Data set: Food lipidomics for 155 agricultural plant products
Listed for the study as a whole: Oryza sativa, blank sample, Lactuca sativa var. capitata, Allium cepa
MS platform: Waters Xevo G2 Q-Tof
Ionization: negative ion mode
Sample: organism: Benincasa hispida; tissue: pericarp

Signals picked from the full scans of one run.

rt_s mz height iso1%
50 214.883 1.7e2 -
50 189.857 4.7e2 -
50 122.037 2.2e2 -
50 143.865 1.8e2 -
50 303.941 2.2e2 -
51 162.840 3.2e2 -
51 127.870 2.7e2 -
51 263.890 2.6e2 -
51 144.879 2.5e2 -
52 214.880 1.7e2 -
52 141.868 2.1e2 -
52 291.198 1.8e2 -
52 134.875 1.9e2 -
52 243.900 1.7e2 -
52 341.910 2.7e2 -
53 257.819 4.8e2 -
53 324.715 1.7e2 -
53 220.846 2.7e2 -
53 297.871 2.6e2 -
53 320.713 2.3e2 -
53 187.862 5.4e2 -
53 261.890 3.9e2 -
53 189.863 2.0e2 -
53 160.845 2.9e2 -
53 320.720 2.6e2 -
53 222.834 1.7e2 -
54 121.040 3.2e2 -
54 324.719 4.6e2 -
54 127.873 2.0e2 -
54 143.864 1.7e2 -
54 243.903 2.4e2 -
54 210.950 3.6e2 -
55 322.715 3.4e2 -
55 160.841 4.0e2 -
55 125.874 2.9e2 -
55 206.973 2.6e2 -
56 195.809 6.5e2 -
57 207.837 1.8e2 -
57 134.864 3.2e2 -
57 158.978 2.5e2 -
57 137.011 2.2e2 -
57 305.937 2.0e2 -
58 341.049 3.1e2 -
58 180.844 5.2e2 -
58 144.884 3.0e2 -
58 100.934 5.1e2 -
58 122.036 1.8e2 -
59 210.948 3.1e2 -
59 189.857 2.7e2 -
59 127.868 2.0e2 -
59 322.719 3.4e2 -
59 121.041 3.3e2 -
59 123.055 1.8e2 -
60 257.820 5.6e2 -
60 137.010 2.6e2 -
60 263.889 3.5e2 -
60 106.038 2.0e2 -
60 160.844 3.5e2 -
60 130.033 2.6e2 -
60 205.842 2.1e2 -
60 324.720 2.0e2 -
60 303.941 2.3e2 -
60 130.039 2.3e2 -
60 305.931 1.8e2 -
61 141.865 4.5e2 -
61 261.889 3.0e2 -
61 214.880 2.7e2 -
61 143.866 2.5e2 -
61 299.870 5.2e2 -
61 162.838 4.2e2 -
61 243.897 2.0e2 -
62 144.880 3.4e2 -
62 223.840 2.9e2 -
62 261.892 4.4e2 -
62 206.977 2.2e2 -
62 168.885 2.0e2 -
63 341.059 2.0e2 -
63 160.843 4.0e2 -
63 179.838 2.9e2 -
63 318.716 2.8e2 -
63 158.976 2.5e2 -
63 134.035 2.0e2 -
64 255.823 5.6e2 -
64 125.873 2.2e2 -
64 320.718 4.7e2 -
64 297.866 2.2e2 -
64 107.022 2.2e2 -
64 263.894 2.6e2 -
65 263.886 1.9e2 -
65 341.908 1.7e2 -
65 297.870 2.9e2 -
66 160.839 4.2e2 -
66 132.868 3.0e2 -
66 243.896 2.4e2 -
66 309.085 2.0e2 -
66 324.713 2.6e2 -
66 206.972 2.6e2 -
67 303.938 2.7e2 -
67 141.866 1.9e2 -
67 121.038 1.8e2 -
67 671.470 3.4e2 -
67 178.979 2.5e2 -
67 339.917 2.1e2 -
67 299.864 2.3e2 -
68 322.715 3.6e2 -
68 243.900 2.8e2 -
68 224.829 2.5e2 -
68 189.859 4.5e2 -
68 158.976 6.5e2 -
69 305.933 2.8e2 -
69 220.843 2.1e2 -
69 142.881 1.8e2 -
69 261.890 3.3e2 -
70 210.951 3.9e2 -
70 303.935 2.8e2 -
70 299.207 1.9e2 -
70 130.038 1.8e2 -
70 199.805 5.4e2 -
71 221.844 6.2e2 -
71 263.891 2.8e2 -
71 187.858 2.6e2 -
72 187.861 2.9e2 -
72 210.947 2.7e2 -
72 320.720 2.6e2 -
72 142.877 2.1e2 -
72 322.716 3.2e2 -
72 297.867 3.4e2 -
72 168.891 2.3e2 -
72 141.867 1.7e2 -
73 199.806 4.8e2 -
73 158.976 2.9e2 -
73 263.889 2.7e2 -
73 189.857 2.0e2 -
73 243.899 1.9e2 -
73 107.021 1.8e2 -
73 223.838 2.8e2 -
73 143.863 1.9e2 -
73 263.894 2.3e2 -
74 100.936 3.4e2 -
74 293.213 2.9e2 -
75 309.078 3.0e2 -
75 121.038 2.1e2 -
75 100.932 6.3e2 -
75 144.876 3.5e2 -
75 125.873 3.0e2 -
75 243.904 2.4e2 -
76 199.802 6.0e2 -
76 322.715 3.5e2 -
76 160.840 2.7e2 -
77 136.048 2.7e2 -
77 303.941 2.8e2 -
77 341.047 2.5e2 -
77 107.024 1.7e2 -
77 221.845 6.3e2 -
77 132.869 4.5e2 -
77 320.714 3.7e2 -
77 134.894 1.7e2 -
78 257.816 6.0e2 -
78 210.946 2.3e2 -
78 130.040 2.6e2 -
78 721.362 2.4e2 -
78 123.056 1.7e2 -
79 142.881 2.3e2 -
79 160.845 2.0e2 -
79 303.946 1.8e2 -
79 322.712 4.6e2 -
79 259.820 3.0e2 -
79 223.841 2.3e2 -
80 721.367 2.2e2 -
80 311.174 3.8e2 -
80 144.878 3.5e2 -
80 297.869 2.8e2 -
80 255.821 6.0e2 -
80 121.040 1.8e2 -
80 137.008 2.5e2 -
80 210.951 1.9e2 -
80 168.883 1.8e2 -
81 134.035 4.2e2 -
81 136.051 2.3e2 -
81 201.799 2.2e2 -
81 216.882 2.0e2 -
81 693.455 1.9e2 -
81 162.838 4.3e2 -
81 148.053 1.8e2 -
81 671.472 1.8e2 -
81 320.716 4.6e2 -
81 146.964 2.4e2 -
82 160.842 2.6e2 -
82 243.901 2.4e2 -
82 259.815 2.4e2 -
83 120.053 2.1e2 -
83 137.010 2.8e2 -
84 255.825 4.2e2 -
84 206.973 1.7e2 -
84 199.802 4.4e2 -
84 162.841 3.5e2 -
85 341.049 2.2e2 -
85 339.920 2.1e2 -
85 320.717 4.4e2 -
85 164.838 1.9e2 -
